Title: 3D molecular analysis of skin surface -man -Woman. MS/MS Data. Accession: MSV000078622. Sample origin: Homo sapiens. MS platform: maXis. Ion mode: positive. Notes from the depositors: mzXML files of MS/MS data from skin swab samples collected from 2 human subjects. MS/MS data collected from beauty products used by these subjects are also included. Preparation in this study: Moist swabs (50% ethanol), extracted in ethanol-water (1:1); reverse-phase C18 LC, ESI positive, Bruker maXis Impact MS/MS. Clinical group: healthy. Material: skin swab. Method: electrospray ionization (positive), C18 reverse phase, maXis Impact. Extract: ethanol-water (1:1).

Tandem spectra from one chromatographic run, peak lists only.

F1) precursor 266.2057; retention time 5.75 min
strong (>30%): 138.1448 160.9923 187.1171 205.1328 225.8030 232.0699 244.8766 246.1490 266.2071
medium (5-30%): 205.1556

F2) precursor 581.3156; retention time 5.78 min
strong (>30%): 311.1620 337.0988 353.1356 355.1845 427.2285 485.9268 525.7645 539.3000 579.3335 579.3502

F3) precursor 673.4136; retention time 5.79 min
strong (>30%): 231.1128 250.1150 256.8774 367.2360 411.2337 565.3907 603.3870 635.2484 635.3839 671.3871

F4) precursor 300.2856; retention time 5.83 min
strong (>30%): 252.2716 282.2767
medium (5-30%): 101.9543 138.9606 211.2012 265.2523 266.2549 283.2796 284.2849 300.2884

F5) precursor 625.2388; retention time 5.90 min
strong (>30%): 142.9368 152.0756 253.1457 311.1267 312.1328 313.1309 335.1933 337.1026 338.1205 623.2776

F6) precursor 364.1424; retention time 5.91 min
strong (>30%): 137.9973 167.0716 181.0438 305.1056 316.1389 320.2574 327.2695 345.2061 362.2333 362.3507

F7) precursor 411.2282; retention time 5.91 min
strong (>30%): 120.9967 133.0988 227.0607 295.2380 299.0222 311.1266 371.1939 375.0964 402.2618 409.2005

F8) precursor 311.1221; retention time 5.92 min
strong (>30%): 124.0837 142.9422 167.1403 242.1932 276.2124 277.2156 293.2172 295.2182 296.2951 309.1504

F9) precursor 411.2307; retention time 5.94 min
strong (>30%): 411.2342
medium (5-30%): 135.0559 148.8582 179.0893 216.0678 301.1814 341.1182 343.1281 373.1418 391.2813

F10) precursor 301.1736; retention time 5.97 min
strong (>30%): 284.2977 301.1771
medium (5-30%): 105.0704 159.0060 167.0719 255.2882 261.0800 266.2784 285.2157 285.2796

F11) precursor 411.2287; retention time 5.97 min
strong (>30%): 199.1227 231.1159 249.1183 268.2031 301.1826 345.2399 356.1719 375.0815 395.2950 401.2810

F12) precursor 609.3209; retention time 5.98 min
strong (>30%): 111.0409 145.1035 153.0888 199.0903 294.1349 337.0984 411.2420 459.2674 503.6757 607.3129

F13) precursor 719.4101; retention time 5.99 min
strong (>30%): 568.3757 717.4148 719.4135
medium (5-30%): 163.1281 379.2053 386.2530 393.2591 402.3058 582.3111 705.5845

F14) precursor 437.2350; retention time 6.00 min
strong (>30%): 437.2386
medium (5-30%): 177.1205 191.1763 213.1195 361.6881 371.2055 403.2045 418.3067 434.2588 435.2629

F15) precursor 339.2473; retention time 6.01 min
strong (>30%): 337.1015 339.2501
medium (5-30%): 135.0788 185.0265 224.1015 299.1719 300.1713 324.3097 337.2330 337.6540

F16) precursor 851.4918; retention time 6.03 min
strong (>30%): 116.9438 184.0721 241.1162 367.2170 536.2538 560.2910 687.9694 785.1925 848.4676 851.4935

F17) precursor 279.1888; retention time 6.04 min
strong (>30%): 125.0655 203.1820 212.9049 265.2516 279.1891
medium (5-30%): 133.0646 168.1129 240.0990 277.1359 277.1736

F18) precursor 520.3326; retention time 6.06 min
strong (>30%): 282.2788 520.3318
medium (5-30%): 125.0003 147.1244 191.1491 222.1335 278.2238 312.9343 517.3293 518.3597

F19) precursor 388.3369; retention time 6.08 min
strong (>30%): 269.2489 388.3387
medium (5-30%): 225.8512 270.2379 308.8180 339.1833 345.1735 346.9211 368.3243 385.7376

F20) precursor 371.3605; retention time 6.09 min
strong (>30%): 179.1460 225.7914 282.2808 283.2806 293.2516 325.6914 333.1983 351.2236 361.6812 371.3624

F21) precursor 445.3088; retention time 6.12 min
strong (>30%): 445.3115
medium (5-30%): 287.1384 290.1678 293.9878 294.2711 308.1567 319.0654 371.9077 383.1886 384.3427

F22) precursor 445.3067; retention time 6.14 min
strong (>30%): 163.0112 419.1865 429.2257 443.2346 445.3120
medium (5-30%): 135.0532 267.0501 417.2246 425.3419 431.2487

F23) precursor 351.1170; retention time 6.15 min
strong (>30%): 351.1190
medium (5-30%): 151.1150 187.0298 193.1574 205.0101 208.0994 221.1080 307.1164 313.1768 349.1880

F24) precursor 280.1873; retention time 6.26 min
strong (>30%): 280.1904
medium (5-30%): 106.0663 107.0876 139.0775 182.8805 195.0910 212.1475 225.1426 260.2027 263.1971

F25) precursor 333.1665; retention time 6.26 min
strong (>30%): 149.0596 207.0931 253.2094 254.2214 275.9409 295.2760 313.1807 314.1924 331.1895 331.2608

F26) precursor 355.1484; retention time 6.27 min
strong (>30%): 185.0861 231.0069 237.1489 296.2924 313.1799 314.1747 321.2415 331.1945 331.2317 332.1960

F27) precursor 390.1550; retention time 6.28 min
strong (>30%): 148.0189 184.8966 257.2157 278.1970 328.2247 348.1489 349.1324 368.1367 385.1609 388.3391

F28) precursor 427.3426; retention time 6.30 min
strong (>30%): 146.0809 191.8901 225.1487 255.7210 279.2140 307.2668 308.2884 309.2979 322.2972 425.2198

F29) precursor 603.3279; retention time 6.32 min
strong (>30%): 603.3350
medium (5-30%): 131.0905 227.1330 228.1988 241.1905 256.1380 411.7507 568.4713 571.3032 601.3347

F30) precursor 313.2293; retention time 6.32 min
strong (>30%): 90.9742 106.0827 149.0599 194.9904 197.2174 199.0384 209.1231 247.1024 293.2141 298.2763

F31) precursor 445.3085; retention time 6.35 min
strong (>30%): 181.8161 231.1703 295.1974 343.1203 369.6698 387.1106 387.1459 409.3390 427.0929 429.3170

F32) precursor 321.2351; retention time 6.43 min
strong (>30%): 123.0438 180.0172 261.1058 277.2486 285.3032 287.2632 305.2050 319.2209 319.2508

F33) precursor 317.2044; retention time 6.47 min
strong (>30%): 317.2069
medium (5-30%): 88.9805 136.9707 149.0562 227.1391 235.1181 250.1970 275.1282 277.1855 315.2023

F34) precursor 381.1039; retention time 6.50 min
strong (>30%): 209.0942 379.2459 381.1059
medium (5-30%): 105.1071 229.1382 297.2424 298.2315 312.1705 359.6888 379.1414

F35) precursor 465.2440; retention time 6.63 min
strong (>30%): 385.2903
medium (5-30%): 155.1024 166.0828 227.2017 291.1590 386.1597 386.2891 387.2968 438.7254 463.2921

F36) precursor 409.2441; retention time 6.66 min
strong (>30%): 409.2464
medium (5-30%): 121.1019 177.1124 227.2005 301.1431 371.1656 407.1342 407.1674 407.2251 407.3387

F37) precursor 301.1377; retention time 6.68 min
strong (>30%): 245.0808 301.1383
medium (5-30%): 118.9966 163.1465 171.0107 221.0968 223.1704 237.0881 238.1128 299.1609

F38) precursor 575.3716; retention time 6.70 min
strong (>30%): 575.3741
medium (5-30%): 276.1562 301.1434 339.1101 551.2546 558.5594 572.3509 573.3566 573.4180 573.6599

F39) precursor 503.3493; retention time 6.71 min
strong (>30%): 503.3557
medium (5-30%): 265.2486 331.2032 373.1916 407.3390 471.1505 484.3647 491.6569 500.2950 501.3044

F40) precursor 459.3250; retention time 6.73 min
strong (>30%): 459.3295
medium (5-30%): 183.1121 368.7139 369.2109 387.2831 393.2203 417.3513 448.8977 457.2733 457.2869

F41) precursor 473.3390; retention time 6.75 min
strong (>30%): 473.3446
medium (5-30%): 183.0043 231.9366 408.1198 409.0934 424.1364 435.8078 438.3002 463.2813 471.2621

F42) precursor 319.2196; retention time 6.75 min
strong (>30%): 319.2215
medium (5-30%): 169.1622 189.1592 194.1825 221.1556 263.2746 277.1325 281.0594
weak (<5%): 297.1361 317.2161

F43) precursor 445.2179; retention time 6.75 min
strong (>30%): 202.9646 220.9723 315.0845 333.0979 443.2946 445.2207
medium (5-30%): 107.0855 221.9673 391.1783 442.2761

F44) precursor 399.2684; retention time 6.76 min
strong (>30%): 122.1028 227.1210 313.1455 397.2188 399.2707
medium (5-30%): 253.1366 263.1405 302.1975 322.1734 397.1924

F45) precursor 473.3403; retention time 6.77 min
strong (>30%): 162.0546 217.1218 300.3696 330.2433 389.2789 407.2353 412.2189 452.1396 464.3185 471.2720

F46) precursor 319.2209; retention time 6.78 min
strong (>30%): 319.2222
medium (5-30%): 168.1488 176.9008 239.2314 249.1777 272.9270 277.1819 280.9858 305.0967 317.2047

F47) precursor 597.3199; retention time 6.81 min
strong (>30%): 517.3717 518.3693 595.3795
medium (5-30%): 177.1033 272.2008 393.2473 449.3610 505.2665 523.2935 562.3182

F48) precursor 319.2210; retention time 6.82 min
strong (>30%): 319.2239
medium (5-30%): 121.0975 178.1500 187.0055 263.7237 268.3106 296.3098 315.0291 317.2072 317.3369

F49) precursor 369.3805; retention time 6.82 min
strong (>30%): 369.3841
medium (5-30%): 109.0968 183.0285 189.8442 226.1891 228.1330 230.2362 324.3242 325.3184 366.7824

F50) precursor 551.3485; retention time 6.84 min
strong (>30%): 551.3543
medium (5-30%): 200.0982 254.1379 276.1538 287.1503 307.1582 426.7017 465.2326 519.8377 521.9692

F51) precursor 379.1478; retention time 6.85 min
strong (>30%): 379.1503
medium (5-30%): 135.9359 142.9963 182.0978 195.1139 223.0596 291.2265 328.7763 336.6909 369.1529

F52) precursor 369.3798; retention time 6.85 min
strong (>30%): 369.3832
medium (5-30%): 135.0462 203.1732 325.3368 347.1873 349.2859 350.6822 357.7056 367.1289 367.2471

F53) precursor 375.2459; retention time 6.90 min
strong (>30%): 375.2496
medium (5-30%): 119.0817 167.1380 226.2121 253.1577 276.1514 299.2727 332.1635 341.2265 352.7379

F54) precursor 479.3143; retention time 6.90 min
strong (>30%): 446.2853 476.2860 476.7951 479.3141
medium (5-30%): 232.1206 289.1541 395.2160 446.7803 468.8136 476.3258

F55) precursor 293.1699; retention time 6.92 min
strong (>30%): 293.1725
medium (5-30%): 117.1392 153.0905 170.1102 181.0432 183.0277 211.1678 231.1875 251.2264 291.1882

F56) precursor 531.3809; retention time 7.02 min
strong (>30%): 531.3864
medium (5-30%): 449.0780 469.3104 497.8178
weak (<5%): 283.1617 334.7433 497.3162 503.3263 514.4252 528.4003

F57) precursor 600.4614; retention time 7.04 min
strong (>30%): 583.4407 597.3713 600.4627
medium (5-30%): 221.1328 244.1013 332.2644 353.2199 426.1835 538.6569 584.4260

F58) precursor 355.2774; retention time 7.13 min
strong (>30%): 355.2817
medium (5-30%): 109.0968 141.1128 161.1059 233.0806 239.1299 241.7315 259.3235 315.1949 341.8750

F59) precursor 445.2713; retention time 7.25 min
strong (>30%): 443.3286 445.2739
medium (5-30%): 245.1286 333.7900 409.7574 434.2213 434.2794 442.2210 442.7946 443.2844

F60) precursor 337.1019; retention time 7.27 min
strong (>30%): 337.1013
medium (5-30%): 201.0087 275.1675 277.1819 294.1311 317.2228 335.2026 335.2486

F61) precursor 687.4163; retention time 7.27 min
strong (>30%): 667.9548 684.4313 685.4183 687.4243
medium (5-30%): 283.2518 329.1735 359.3941 482.3747 617.4355 685.3696

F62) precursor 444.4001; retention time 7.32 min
strong (>30%): 444.4039
medium (5-30%): 125.0926 199.0625 207.1511 311.2914 312.2918 377.2769 404.2262 413.0819 430.4533

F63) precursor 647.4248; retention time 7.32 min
strong (>30%): 216.8442 228.2059 270.2189 477.1324 623.9789 628.4666 645.2509 645.4050 645.4214 645.4386

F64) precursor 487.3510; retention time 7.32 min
strong (>30%): 107.0838 159.0667 261.1387 348.2802 352.3221 377.2406 408.2901 453.7872 485.2006 485.2986

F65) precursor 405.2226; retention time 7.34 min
strong (>30%): 325.2714
medium (5-30%): 75.0509 173.8860 271.8048 326.2753 327.2758 341.2879 398.3930 403.2025 405.2266

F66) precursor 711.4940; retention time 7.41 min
strong (>30%): 367.2444 368.2481 369.2519 709.4432
medium (5-30%): 172.1185 336.0784 365.1429 542.3233 693.1011 709.4957

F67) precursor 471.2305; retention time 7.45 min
strong (>30%): 471.2346
medium (5-30%): 126.9626 203.0604
weak (<5%): 157.0672 179.1427 205.1190 242.0263 293.2759 337.0940 408.1341

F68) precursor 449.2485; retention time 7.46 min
strong (>30%): 369.2992
medium (5-30%): 236.2155 251.1429 280.0499 312.2557 357.0973 370.3045 409.2055 446.3004 447.2975

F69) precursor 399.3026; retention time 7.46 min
strong (>30%): 399.3060
medium (5-30%): 123.0418 133.1016 253.1593 256.1162 320.3511 340.2807 354.3419 377.6849 381.3452

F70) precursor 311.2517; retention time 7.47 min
strong (>30%): 311.2548
medium (5-30%): 138.1779 139.1154 210.1264 257.1876 276.2789 288.2800 296.2523 309.1301 309.1578

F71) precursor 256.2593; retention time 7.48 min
strong (>30%): 256.2633
medium (5-30%): 113.0639 124.8790 127.0615 162.8519 189.1160 195.2191 221.1623 233.0603 241.0368

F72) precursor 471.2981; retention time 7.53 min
strong (>30%): 391.3394
medium (5-30%): 125.0587 141.1578 177.1101 195.1199 217.1073 261.1281 392.3418 468.7809 469.4663

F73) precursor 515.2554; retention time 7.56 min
strong (>30%): 515.2601
medium (5-30%): 133.0854 239.1525 347.1883 364.8643 370.2178 385.2533 435.3613 503.1003 513.3610

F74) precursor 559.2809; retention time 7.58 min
strong (>30%): 559.2888
medium (5-30%): 142.9395 238.8042 239.0903 285.1723 338.2274 347.2673 417.7828 537.0661 557.3796

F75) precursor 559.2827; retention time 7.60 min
strong (>30%): 559.2858
medium (5-30%): 142.9398 151.0360 479.3831
weak (<5%): 158.9559 233.1205 299.1434 398.8568 479.3356 505.3212

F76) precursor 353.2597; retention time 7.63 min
strong (>30%): 105.0686 146.0956 213.1173 272.1458 312.6814 313.3011 315.2912 331.2999 332.3129 351.3211

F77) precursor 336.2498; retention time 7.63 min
strong (>30%): 336.2525
medium (5-30%): 81.0493 109.1003 119.0825 150.0927 155.1994 194.0719 195.0916 222.1992 276.1631

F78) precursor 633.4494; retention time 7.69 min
strong (>30%): 633.4553
weak (<5%): 102.0869 145.0989 171.1435 270.2022 435.4265 541.1750 592.3558 607.3748 631.4204

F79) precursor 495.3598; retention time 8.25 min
strong (>30%): 495.3613
medium (5-30%): 157.0993 158.9608 332.2179 350.3138 381.2865 382.3051 493.2288 493.3349 493.8567

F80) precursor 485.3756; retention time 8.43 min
strong (>30%): 485.3778
medium (5-30%): 483.3375
weak (<5%): 115.0762 265.7371 280.9550 337.7758 339.3872 343.2482 412.2098 466.3822

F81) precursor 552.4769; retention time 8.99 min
strong (>30%): 283.1827 535.4608 550.6287
medium (5-30%): 117.0905 133.0874 207.1881 297.3255 298.3452 531.3256 536.4506

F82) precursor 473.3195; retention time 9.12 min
strong (>30%): 471.3391 473.3246
medium (5-30%): 200.9533 261.1156 263.1199 294.9482 348.6658 421.2112 463.3418 470.8352

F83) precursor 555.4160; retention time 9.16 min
strong (>30%): 555.4238
medium (5-30%): 177.1131 203.9064 261.0932 352.9232 443.0306 483.7891 537.5877 552.6381 553.8738

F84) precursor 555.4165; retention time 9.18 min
strong (>30%): 555.4239
medium (5-30%): 226.9539 227.2058 341.2217 366.7837 411.3120 489.4494 553.3420 553.3842 553.8572

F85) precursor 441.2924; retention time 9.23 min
strong (>30%): 285.0044 441.2955
medium (5-30%): 199.9806 203.1823 226.9415 254.9612 327.1841 438.2343 439.2265 439.3642

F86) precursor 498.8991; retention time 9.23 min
strong (>30%): 84.9641 226.9508 362.9275
medium (5-30%): 158.9937 243.9436 294.9384 296.9857 301.1713 496.3286 497.3763

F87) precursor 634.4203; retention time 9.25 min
strong (>30%): 634.4274
medium (5-30%): 226.9510 498.8993 566.8965 621.3810 631.4222 631.4662 631.9451 632.4453 632.6495

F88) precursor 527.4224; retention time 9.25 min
strong (>30%): 527.4302
medium (5-30%): 226.9539 227.1247 242.9191 255.2380 388.8524 443.1526 496.8259 521.8759 525.6749

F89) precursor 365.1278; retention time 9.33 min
strong (>30%): 141.9136 158.9707 218.1032 219.0655 226.9532 243.0989 304.7536 308.1857 355.0805 363.2740

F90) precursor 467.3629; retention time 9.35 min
strong (>30%): 159.1162 213.2154 263.0999 343.2489 429.3697 433.2970 450.2516 465.1504 465.2578 465.2964

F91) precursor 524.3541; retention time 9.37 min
strong (>30%): 524.3561
medium (5-30%): 158.9712 388.8560 456.8317 502.9220 513.8713 514.3730 521.8885 522.4395 522.6287

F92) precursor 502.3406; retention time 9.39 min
strong (>30%): 160.9574 260.1326 294.9451 362.9254 395.2404 430.9361 437.3517 457.8533 458.8760 500.3365

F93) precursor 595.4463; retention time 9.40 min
strong (>30%): 362.9168 593.4298 595.4517
medium (5-30%): 132.0108 173.1543 184.8944 376.8924 579.1475 592.6998 593.3154

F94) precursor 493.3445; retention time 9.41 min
strong (>30%): 493.3516
medium (5-30%): 324.8372 349.2339 350.2415 422.3556 423.3051 449.7249 473.2307
weak (<5%): 277.1725 445.8962

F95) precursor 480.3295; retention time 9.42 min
strong (>30%): 418.4990 478.3312 480.3231
medium (5-30%): 179.0998 371.0376 394.2829 402.2149 412.0015 465.8128 475.8235

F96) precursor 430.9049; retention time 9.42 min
strong (>30%): 226.9492 294.9418 362.9276 429.3028 429.3275
medium (5-30%): 90.9780 111.1165 227.0433 329.6691 429.1607

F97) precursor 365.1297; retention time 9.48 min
strong (>30%): 365.1327
medium (5-30%): 158.9628 226.9490 226.9787 227.9449 259.0241 267.0780 315.2851
weak (<5%): 158.9874 335.9301

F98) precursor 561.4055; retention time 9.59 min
strong (>30%): 561.4053
medium (5-30%): 128.9532 313.2983 330.1945 362.9176 378.8316 497.3593 540.6717 558.9847 559.3714

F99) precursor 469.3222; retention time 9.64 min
strong (>30%): 226.9588 268.9562 335.1770 466.3231 467.3722 467.5703 467.7942
medium (5-30%): 357.2879 465.8289 466.9293

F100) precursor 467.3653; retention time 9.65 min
strong (>30%): 139.9871 192.0026 203.1105 449.4702 467.3650
medium (5-30%): 193.0106 258.2473 379.3173 401.8584 465.1628

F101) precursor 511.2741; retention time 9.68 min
strong (>30%): 142.9388 162.1459 179.8755 219.1974 226.9440 230.7831 283.1788 508.7671 509.3689 511.2720

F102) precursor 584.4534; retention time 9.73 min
strong (>30%): 566.7178 581.0360 581.3804 581.5494 581.9191 584.4529
medium (5-30%): 448.9236 572.2560 581.8877 582.3609

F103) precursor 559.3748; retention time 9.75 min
strong (>30%): 559.3804
medium (5-30%): 158.9633 270.2442 284.9032 421.9014 430.9063 488.8744 557.3177 557.3983 557.4459

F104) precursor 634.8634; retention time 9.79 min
strong (>30%): 158.9627 226.9520 362.9291 430.9139
medium (5-30%): 363.9286 410.2614 431.9146 615.0602 632.1629 633.0882

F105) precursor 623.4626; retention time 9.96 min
strong (>30%): 202.2048 211.0912 311.2963 395.3869 396.3713 598.0421 600.3954 620.4037 621.9068 623.4616

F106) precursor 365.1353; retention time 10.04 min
strong (>30%): 365.1343
medium (5-30%): 158.9628 223.8490 226.9491 227.2237 252.1187 346.0623 359.8145 363.1749 363.2508

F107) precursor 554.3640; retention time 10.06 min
strong (>30%): 76.9700 111.1189 550.6392 551.6364 551.9133 554.3718
medium (5-30%): 204.9569 429.7599 447.7949 473.3358

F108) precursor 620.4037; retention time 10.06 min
strong (>30%): 484.8456 554.3820 586.7988 596.4473 617.3659 617.9479 620.4125
medium (5-30%): 568.7628 570.7962 596.3452

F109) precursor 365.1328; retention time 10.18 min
strong (>30%): 226.9536 365.1375
medium (5-30%): 158.9711 184.8862 189.7815 199.1343 227.9531 299.1954 332.9191 363.2315
